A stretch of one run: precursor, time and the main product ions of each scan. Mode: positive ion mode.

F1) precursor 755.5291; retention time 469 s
strong (>30%): 184.070 401.259
medium (5-30%): 377.257 402.265
weak (<5%): 185.069 378.258 403.265

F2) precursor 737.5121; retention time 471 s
strong (>30%): 263.232 377.259 378.263 379.266
medium (5-30%): 122.025 184.069 245.221 264.237 335.164 337.267 380.271 381.277 384.251 385.259 409.200 411.199 413.189 599.501
weak (<5%): 109.101 185.073 338.272 355.279 379.214 382.237 383.241 410.192 437.300 735.566

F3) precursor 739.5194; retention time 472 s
strong (>30%): 263.234 739.517
medium (5-30%): 95.084 107.083 109.100 121.096 123.113 165.163 184.069 245.225 249.013 257.027 264.238 313.093 335.161 337.269 343.163 377.255 386.252 403.262 409.175 409.199 411.183 412.208 413.205 599.447 599.489 600.476

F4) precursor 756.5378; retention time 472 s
strong (>30%): 184.070 377.259 401.259
medium (5-30%): 378.266 402.264
weak (<5%): 185.076 403.275

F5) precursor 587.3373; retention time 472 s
strong (>30%): 587.339
medium (5-30%): 171.051 201.118 229.057 253.150 376.147 457.274 557.999
weak (<5%): 235.075 393.228

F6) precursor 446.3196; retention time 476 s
strong (>30%): 136.073 165.052
medium (5-30%): 91.054 119.048 123.042 137.077 147.041 182.078
weak (<5%): 85.028 93.070 120.048 124.049 155.010 166.054 183.079

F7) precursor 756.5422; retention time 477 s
strong (>30%): 184.070
medium (5-30%): 182.078 185.074 377.262 401.258 402.265 403.271
weak (<5%): 378.266 404.277

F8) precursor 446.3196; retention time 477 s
strong (>30%): 136.073 165.053
medium (5-30%): 91.054 119.048 123.043 137.075 147.041 182.079
weak (<5%): 95.082 96.087 97.102 107.083 121.100 124.046 136.986 140.068 150.133 155.006 166.052 183.080 444.368

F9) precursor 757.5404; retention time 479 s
strong (>30%): 184.069 377.257 403.273
medium (5-30%): 378.258 401.257 404.281
weak (<5%): 185.072 379.260 405.283

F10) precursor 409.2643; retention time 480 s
strong (>30%): 112.997 169.023
medium (5-30%): 104.051 133.028 150.051
weak (<5%): 112.968 161.134 176.134 270.995

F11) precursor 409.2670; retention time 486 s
strong (>30%): 112.998 169.022
medium (5-30%): 94.987 142.070
weak (<5%): 87.034 108.997 113.113 131.006

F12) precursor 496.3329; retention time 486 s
strong (>30%): 184.069
medium (5-30%): 104.104 125.000 185.073
weak (<5%): 95.085 120.080 185.045 199.012 240.098 258.101 313.277 322.338 478.329

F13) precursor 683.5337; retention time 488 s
strong (>30%): 351.223 353.262
medium (5-30%): 352.228 354.262
weak (<5%): 353.187

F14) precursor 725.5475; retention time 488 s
strong (>30%): 184.069 373.203 394.290 542.484 666.472
medium (5-30%): 121.031 122.026 146.979 147.990 150.053 169.138 171.122 185.074 239.234 261.126 343.068 374.190 374.212 395.163 395.287 502.477 542.409 543.486 544.497 667.410 667.483 668.470 725.545

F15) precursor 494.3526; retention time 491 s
strong (>30%): 184.070 322.340
medium (5-30%): 98.981 104.103 155.009 323.345 340.350 341.350
weak (<5%): 86.093 120.078 124.994 162.999 185.076 187.144 215.144 258.097 313.274 324.344 420.316 478.318 494.345

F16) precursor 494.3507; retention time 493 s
strong (>30%): 184.070 322.343
medium (5-30%): 86.093 104.105 155.006 323.349 340.360
weak (<5%): 84.079 85.101 98.094 114.961 117.053 124.116 124.995 140.069 185.069 298.139 307.102 313.260 341.356 343.797 363.159 476.337 478.317

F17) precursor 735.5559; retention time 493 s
strong (>30%): 379.257 379.288
medium (5-30%): 380.256 380.291
weak (<5%): 377.271 381.296

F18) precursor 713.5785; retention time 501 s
strong (>30%): 247.237 265.248 339.282
medium (5-30%): 95.084 109.100 111.114 121.100 135.114 248.241 266.250 283.257 340.285 357.290 575.491
weak (<5%): 97.101 107.085 111.080 123.114 136.120 139.113 149.129 151.147 163.145 165.159 167.142 177.162 191.179 379.273

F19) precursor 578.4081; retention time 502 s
strong (>30%): 184.070
medium (5-30%): 104.105 105.106 259.105 297.125 560.396
weak (<5%): 86.084 109.098 111.077 119.084 124.997 155.037 173.011 185.074 395.344

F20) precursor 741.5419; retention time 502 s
strong (>30%): 379.276 380.280 381.283
medium (5-30%): 265.248 382.288 385.256 599.495 600.495 601.512 603.538
weak (<5%): 123.046 247.236 337.264 339.295 357.293 380.935 381.180 382.226 383.295 387.305 411.209 412.190 413.200 415.211 416.200 439.314 604.522 625.250

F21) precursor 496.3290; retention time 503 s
strong (>30%): 184.068
medium (5-30%): 86.095 104.108 140.049 140.067
weak (<5%): 96.080 124.989 154.966 169.017 199.029 303.165 313.271 326.181

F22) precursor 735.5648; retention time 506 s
strong (>30%): 379.274
medium (5-30%): 184.071 377.262 378.267 380.279
weak (<5%): 184.029 185.069 376.314 381.283

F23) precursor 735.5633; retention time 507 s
strong (>30%): 184.070 379.276
medium (5-30%): 185.078 377.261 378.266 380.279
weak (<5%): 164.005 186.077 376.313 377.315 381.288

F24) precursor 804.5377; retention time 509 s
strong (>30%): 184.073
medium (5-30%): 126.022 146.982 185.073 186.086 266.975 283.987 621.470 623.462 625.494 804.549
weak (<5%): 86.096 129.101 277.215 333.092 335.252 449.329 475.778 479.358 745.465

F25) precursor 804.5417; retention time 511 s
strong (>30%): 146.979 184.072
medium (5-30%): 86.096 185.080 447.292 599.487 603.536 621.478 625.522 745.480 749.518 804.551
weak (<5%): 164.988 283.986 305.958 408.339 490.155 524.290 600.503 619.462 623.490 746.478

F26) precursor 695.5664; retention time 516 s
strong (>30%): 339.281 377.261 379.276
medium (5-30%): 340.287 341.286 378.262 380.279
weak (<5%): 135.116 136.013 213.080 267.121 319.217 337.266 339.194 381.145 381.288 383.305 393.191 404.200

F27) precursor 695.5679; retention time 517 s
strong (>30%): 339.282 377.260 379.276
medium (5-30%): 340.239 340.285 378.261 380.279
weak (<5%): 89.055 125.088 186.074 206.038 323.140 337.255 338.271 340.206 343.174 361.229

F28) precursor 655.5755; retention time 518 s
strong (>30%): 339.282
medium (5-30%): 335.258 337.266 340.288
weak (<5%): 215.101 341.289 342.306 349.212 377.190

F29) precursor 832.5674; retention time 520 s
strong (>30%): 146.979 184.070
medium (5-30%): 124.997 169.019 185.072 337.260 341.303 385.259 475.276 476.257 477.358 627.529 628.555 645.486 646.479 649.505 650.515 771.445 773.502 774.505

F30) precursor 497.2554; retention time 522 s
strong (>30%): 156.960 184.069 497.257
medium (5-30%): 86.096 104.095 124.935 124.999 185.076 212.987 465.232 466.224
weak (<5%): 113.003 146.987 211.030 242.903 327.828 478.338 495.218

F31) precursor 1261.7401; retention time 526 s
strong (>30%): 366.133
medium (5-30%): 186.072 204.083 367.135
weak (<5%): 138.049 168.060 205.088 368.135 528.177 572.522 808.554

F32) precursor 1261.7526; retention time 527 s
strong (>30%): 366.133
medium (5-30%): 186.072 204.083 367.137
weak (<5%): 368.150

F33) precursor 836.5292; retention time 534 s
strong (>30%): 184.069 337.262
medium (5-30%): 121.096 185.079 293.217 338.273 385.277 386.262 475.262 476.275 775.532 834.597
weak (<5%): 146.102 157.101 199.146 242.090 269.230 299.159 475.351 477.260 477.352 480.322 575.486 650.521 775.448

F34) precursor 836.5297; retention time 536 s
strong (>30%): 184.070 337.267 475.272
medium (5-30%): 146.979 185.073 338.271 385.272 386.279 477.282 481.310 481.345
weak (<5%): 95.075 113.129 123.113 125.130 175.095 213.164 220.861 339.273 361.262 476.248 479.245 497.267 575.389

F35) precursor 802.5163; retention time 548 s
strong (>30%): 126.022 184.070
medium (5-30%): 95.082 108.010 113.091 128.018 138.100 146.975 161.128 175.144 253.199 277.183 284.000 305.240 319.227 337.242 337.279 338.289 355.258 373.270 385.277 462.258 463.268 480.268 481.273 497.262 619.452 745.465

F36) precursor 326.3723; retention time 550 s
strong (>30%): 186.218 326.374
medium (5-30%): 184.205 187.221

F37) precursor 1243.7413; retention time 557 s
strong (>30%): 366.135
medium (5-30%): 186.073 204.082 367.135
weak (<5%): 205.044 369.141 782.558

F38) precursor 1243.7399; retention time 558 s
strong (>30%): 366.136
medium (5-30%): 204.083 367.137 368.138
weak (<5%): 186.073 205.085 528.191

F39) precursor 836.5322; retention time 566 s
strong (>30%): 184.072 337.269 385.268
medium (5-30%): 105.050 119.085 131.087 140.097 149.119 170.099 183.030 185.074 185.124 229.040 313.270 338.268 386.264 576.524
weak (<5%): 141.082 155.000 173.018 227.137 227.909 387.271

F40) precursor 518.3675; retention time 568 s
strong (>30%): 305.130 361.188 362.188 417.255
medium (5-30%): 249.065 305.947 306.134 363.194 418.214 418.247 473.307 474.317

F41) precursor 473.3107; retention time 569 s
strong (>30%): 249.064 305.125 361.186
medium (5-30%): 250.068 306.127 362.189 417.250
weak (<5%): 147.111 169.025 173.035 307.138 341.303 361.133 363.187

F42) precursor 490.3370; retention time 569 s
strong (>30%): 305.128 361.189
medium (5-30%): 249.066 250.065 306.130 362.191 417.250 418.259 473.310
weak (<5%): 132.098 305.087 307.133 341.310 361.119 363.191 363.219

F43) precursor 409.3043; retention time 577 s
strong (>30%): 151.073
medium (5-30%): 95.083 105.069 109.101 121.100 122.068 123.079 135.079 135.111 138.065 147.113 149.130 152.081 159.115 161.126 165.087 173.095 179.106 189.087 191.104 192.107 203.102 205.120 217.118
weak (<5%): 123.111 133.103 201.086 201.126

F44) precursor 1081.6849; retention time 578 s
strong (>30%): 204.083
medium (5-30%): 205.089 317.222 366.140 367.154 518.510 536.460 536.498 537.520 845.394 860.645
weak (<5%): 126.051 144.055 761.597

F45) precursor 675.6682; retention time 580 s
strong (>30%): 338.338
medium (5-30%): 97.099 100.073 111.077 111.117 114.089 135.114 137.129 142.119 149.131 153.123 156.135 163.145 198.178 207.208 226.214 233.238 237.216 240.231 269.260 303.306 304.301 321.310 339.341
weak (<5%): 83.086 125.131 303.279 322.315

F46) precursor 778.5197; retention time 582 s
strong (>30%): 184.070
medium (5-30%): 126.021 337.248 462.261 480.275 481.274
weak (<5%): 123.116 124.117 128.016 159.119 161.128 199.141 208.058 240.177 300.123 309.248 319.238 338.256 340.170 355.255 356.066 373.269 450.267 462.176 463.268 481.213 482.263 595.452

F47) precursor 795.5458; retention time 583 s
strong (>30%): 126.022 184.071 337.246 462.260 463.268 480.270
medium (5-30%): 95.082 121.097 159.111 161.113 184.046 208.060 213.160 226.171 302.140 319.241 320.247 338.259 355.259 373.276 385.273 450.258 455.209 481.277 482.266 498.292 499.280 654.539

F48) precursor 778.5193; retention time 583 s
strong (>30%): 126.020 184.071
medium (5-30%): 147.114 337.246 462.261 480.278
weak (<5%): 124.994 125.030 127.026 161.132 171.111 185.045 185.074 199.148 241.156 251.172 281.198 295.240 319.237 320.251 355.258 373.255 391.276 463.260 464.270 481.256 481.293 483.283

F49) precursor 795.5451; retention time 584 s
strong (>30%): 126.021 337.251 355.257 462.262 480.270
medium (5-30%): 159.117 161.130 184.070 185.074 225.161 274.110 319.240 320.241 338.214 338.257 356.257 373.267 450.246 457.223 462.206 463.258 464.266 465.262 481.271 482.264 498.281
weak (<5%): 185.127 463.009

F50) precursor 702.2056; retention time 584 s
strong (>30%): 184.071 223.061 285.007 299.060 355.068 356.066 359.024 371.094
medium (5-30%): 167.053 225.047 226.046 281.052 286.005 286.999 297.074 298.080 300.064 301.056 341.012 357.063 360.022 361.030 372.099 373.076 429.082 430.084 431.084
weak (<5%): 224.060

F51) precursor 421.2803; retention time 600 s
strong (>30%): 251.080 252.085
medium (5-30%): 225.084 235.081 236.069 237.073 239.088 308.153 309.158 310.164 321.157 322.158 350.196 363.207
weak (<5%): 105.069 195.094 221.090 235.032 238.068 261.074 291.145

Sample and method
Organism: Mus musculus
Acquired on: maXis
Preparation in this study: Frozen tissue extracted with methanol-water (7:3), sulfadimethoxine internal standard; reverse phase C18 LC, ESI positive, maXis Impact HD QTOF.
Study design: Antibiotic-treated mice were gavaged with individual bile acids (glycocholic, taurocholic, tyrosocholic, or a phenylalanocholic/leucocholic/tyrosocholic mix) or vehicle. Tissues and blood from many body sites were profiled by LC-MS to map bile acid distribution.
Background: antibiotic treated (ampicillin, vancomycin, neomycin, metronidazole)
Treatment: gavage of phenylalanocholic, leucocholic and tyrosocholic acid mix
Health: healthy
Material: duodenum
Method: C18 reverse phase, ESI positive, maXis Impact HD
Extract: methanol-water (7:3)
Study: Antibiotic Mice All Tissue
